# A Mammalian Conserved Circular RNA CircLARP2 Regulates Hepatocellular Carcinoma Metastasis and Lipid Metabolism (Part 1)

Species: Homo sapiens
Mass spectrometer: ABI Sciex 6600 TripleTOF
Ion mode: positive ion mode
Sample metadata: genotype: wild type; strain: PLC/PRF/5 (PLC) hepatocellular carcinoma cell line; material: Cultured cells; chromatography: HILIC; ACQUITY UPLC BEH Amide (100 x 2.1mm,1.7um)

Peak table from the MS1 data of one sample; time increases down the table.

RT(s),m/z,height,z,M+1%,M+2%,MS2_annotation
385,367.064,2.9e4,1,16,39,
385,195.002,2.4e4,-,-,-,
385,254.018,2.3e4,-,-,-,
385,750.075,2.2e4,1,21,13,
385,216.063,1.2e5,-,-,-,
385,198.052,3.3e4,1,6,-,
385,987.111,2.4e4,1,25,13,
387,332.145,2.1e4,-,-,-,
388,354.127,2.1e4,-,-,-,
389,365.103,2.4e4,-,-,-,
390,636.081,3.5e4,1,21,6,
391,361.182,7.1e4,1,14,3,C13H25N6O6+
396,212.052,2.1e4,-,-,-,
400,156.075,9.5e5,1,5,1,
400,93.044,2.1e4,1,6,-,
400,148.060,6.5e5,1,5,1,
400,110.070,5.8e5,1,4,-,C5H8N3+
400,130.049,4.2e5,1,5,1,
400,84.043,2.3e5,1,4,-,C4H6NO+
400,102.054,7.8e4,1,5,-,
400,83.060,2.8e4,-,-,-,
401,198.036,2.4e4,1,7,-,
402,255.057,3.6e4,1,9,-,
402,134.044,3.2e4,1,6,-,
405,409.134,8.0e4,1,15,3,
405,425.107,5.9e4,1,15,9,
405,387.152,2.5e4,-,-,-,C13H28N2O9P+
405,285.068,2.1e4,1,12,-,
411,171.076,2.1e4,1,10,-,
412,219.097,3.4e4,1,9,-,Gamma-Glutamylalanine; C8H14N2O5 [M+H]+
415,355.073,2.2e5,1,11,8,
415,377.055,1.0e5,1,11,8,C10H18N4NaO6S2+
415,393.028,3.7e4,1,13,16,
415,227.113,2.6e4,1,14,-,
421,568.184,1.2e5,1,20,4,
421,584.156,2.8e4,1,23,12,
421,249.107,1.4e5,1,10,-,
425,205.082,1.2e5,1,7,1,Glutamylglycine; C7H12N2O5 [M+H]+
425,227.063,2.9e4,1,9,-,
427,245.113,2.9e5,1,9,2,C10H17N2O5+
432,231.097,5.7e4,1,10,-,
432,320.033,2.6e4,1,13,8,
435,298.052,9.5e4,1,11,9,
435,564.048,3.1e4,1,20,-,
435,345.106,2.2e4,1,15,-,
437,664.115,9.5e5,1,20,4,
437,542.067,2.5e5,1,16,4,
437,524.057,1.6e5,1,18,3,
437,428.035,4.2e4,1,14,-,
438,332.562,2.0e5,2,23,-,
438,123.055,1.2e5,1,6,-,
438,262.103,3.9e4,1,11,9,
438,232.082,2.5e4,1,13,-,
440,168.064,1.8e5,1,9,-,C8H10NO3+
440,625.112,2.4e4,1,17,5,
440,608.089,5.9e5,1,14,3,
440,138.054,4.9e5,1,7,-,C7H8NO2+
440,335.073,2.6e5,1,9,2,
440,405.009,1.0e5,1,10,3,
440,96.043,4.0e4,1,5,-,
440,371.143,3.7e4,1,21,-,
440,809.009,3.5e4,1,20,-,
440,630.068,3.2e4,1,22,7,
440,422.034,2.3e4,1,14,4,
441,204.087,7.1e5,1,7,1,C8H14NO5+
441,186.075,5.4e5,1,8,1,C8H12NO4+
441,407.166,4.4e5,1,16,3,C16H27N2O10+
441,144.065,1.8e5,1,6,1,
441,126.054,5.7e4,1,7,-,
442,426.989,4.6e4,1,9,4,
442,112.999,2.6e4,-,-,-,
445,489.113,1.1e5,1,12,4,Citicoline; C14H26N4O11P2 [M+H]+
445,490.224,4.7e4,1,26,-,
448,156.076,1.5e5,-,-,-,
450,324.060,9.6e4,-,-,-,
450,110.070,8.6e4,1,6,-,
450,346.040,4.0e4,-,-,-,
450,729.397,4.5e4,3,95,-,
450,112.050,3.1e4,-,-,-,
450,615.152,2.8e4,1,27,6,
452,348.069,8.2e5,1,10,2,
452,307.058,4.7e4,1,13,5,
452,180.087,4.0e4,1,9,-,
452,136.061,2.9e4,-,-,-,
453,405.009,3.5e5,1,8,2,
453,584.086,5.1e4,1,19,-,Uridine diphosphate glucose; C15H24N2O17P2 [M+NH4]+
453,426.989,3.1e4,1,13,-,
454,212.042,1.2e6,1,4,1,
454,422.033,4.3e4,-,-,-,
454,247.093,3.8e4,1,14,-,
454,616.042,2.1e4,1,16,6,
455,423.079,2.8e5,1,9,2,C8H21N6O10P2+
455,114.065,5.5e4,1,6,-,
455,194.031,3.4e4,-,-,-,
455,559.102,2.9e4,1,19,5,
455,132.076,8.7e4,1,5,-,C4H10N3O2+
457,277.138,3.6e4,1,14,-,
459,234.087,1.0e5,1,14,1,
459,123.054,3.6e4,1,8,-,
462,324.045,4.7e4,-,-,-,
462,444.031,2.6e4,1,13,-,
464,284.052,1.7e5,1,8,2,
464,302.063,3.2e4,1,10,3,
466,203.149,4.9e4,1,9,-,
469,428.036,1.1e5,1,10,2,
469,259.092,3.0e4,-,-,-,
470,277.102,2.3e5,1,10,2,
470,198.027,5.3e4,1,4,-,
470,427.093,5.0e4,-,-,-,
471,245.077,1.1e5,1,9,-,
471,263.086,5.7e4,-,-,-,C9H15N2O7+
472,484.114,3.7e5,1,15,8,
472,292.982,1.3e5,1,5,2,
472,310.008,6.6e4,1,8,-,
472,506.097,2.1e4,1,18,11,
473,484.117,2.9e5,1,20,11,
473,334.123,9.5e4,1,14,3,
473,176.994,5.6e4,1,6,-,
473,314.963,2.4e4,1,6,-,
476,405.009,1.2e5,1,9,3,C9H15N2O12P2+
476,422.034,3.4e4,1,10,-,
477,426.989,2.2e4,-,-,-,
477,247.093,2.1e4,1,13,-,C10H11N6O2+
480,223.073,2.8e4,1,11,-,
481,223.075,2.7e4,1,12,-,
481,352.116,2.7e4,1,19,-,C12H22N3O7S+
482,72.080,3.3e4,-,-,-,
482,170.057,1.2e5,1,5,1,
482,389.129,4.6e4,1,14,3,
483,246.181,1.2e5,1,12,1,C11H24N3O3+
483,322.075,7.7e4,1,12,-,
483,508.000,2.7e4,1,12,-,
483,304.065,2.1e4,-,-,-,
484,175.118,6.1e4,-,-,-,
484,375.222,3.2e4,1,18,-,C16H31N4O6+
484,404.023,2.5e4,-,-,-,
485,427.093,6.8e4,1,14,11,
486,357.248,2.9e4,-,-,-,
487,242.643,4.5e5,2,23,-,
487,392.128,3.7e4,-,-,-,
488,484.276,1.4e5,1,20,5,
488,484.975,3.6e4,1,15,4,
489,369.248,1.4e5,1,23,-,
491,613.153,3.9e4,1,30,23,
491,262.050,3.3e4,1,13,16,
492,307.083,2.6e4,2,32,-,
496,367.138,3.0e6,1,9,2,C10H29N2O8P2+
497,184.072,7.4e6,1,4,-,C5H15NO4P+
497,287.171,3.4e4,-,-,-,
497,368.141,2.7e5,1,23,-,
497,124.999,6.8e4,-,-,-,
497,206.054,5.8e4,-,-,-,C5H14NNaO4P+
498,86.096,4.2e4,-,-,-,
498,98.983,2.7e4,-,-,-,
499,550.201,8.7e4,1,20,9,
499,948.464,2.3e4,-,-,-,
499,186.076,5.4e4,-,-,-,
500,104.106,5.9e4,-,-,-,
500,183.507,3.1e4,-,-,-,
501,389.118,3.4e4,-,-,-,
507,389.123,2.1e4,-,-,-,
509,427.100,2.6e4,-,-,-,
520,779.343,3.1e4,-,-,-,
520,857.571,5.7e4,-,-,-,
520,1071.459,5.0e4,-,-,-,
520,1071.586,4.9e4,-,-,-,
520,714.727,4.7e4,-,-,-,
520,1071.335,4.5e4,2,72,-,
520,779.705,4.1e4,-,-,-,
520,952.858,3.9e4,-,-,-,
520,779.885,3.5e4,-,-,-,
520,779.796,3.2e4,-,-,-,
520,714.809,2.9e4,-,-,-,
520,859.666,2.6e4,-,-,-,
520,659.746,2.4e4,-,-,-,
520,1071.960,2.1e4,-,-,-,
521,857.371,5.7e4,-,-,-,
521,952.410,5.5e4,3,93,-,
521,857.475,5.2e4,-,-,-,
521,779.518,5.2e4,-,-,-,
521,779.612,5.1e4,-,-,-,
521,857.268,4.9e4,-,-,-,
521,714.560,3.7e4,3,73,-,
521,952.299,3.7e4,3,149,-,
521,779.787,3.4e4,-,-,-,
521,1071.212,3.1e4,2,123,-,
521,857.172,2.9e4,2,125,-,
521,659.823,2.5e4,-,-,-,
521,857.766,2.5e4,-,-,-,
522,952.520,5.6e4,-,-,-,
522,714.641,3.9e4,-,-,-,
522,781.607,2.0e4,-,-,-,
527,262.050,6.8e4,-,-,-,
536,399.143,8.8e4,-,-,-,S-adenosyl-L-methionine; C15H22N6O5S [M+H]+
537,358.183,4.4e4,-,-,-,
539,110.070,2.2e4,-,-,-,
541,156.076,3.4e4,-,-,-,
546,262.047,4.5e4,-,-,-,
557,175.118,6.5e4,-,-,-,
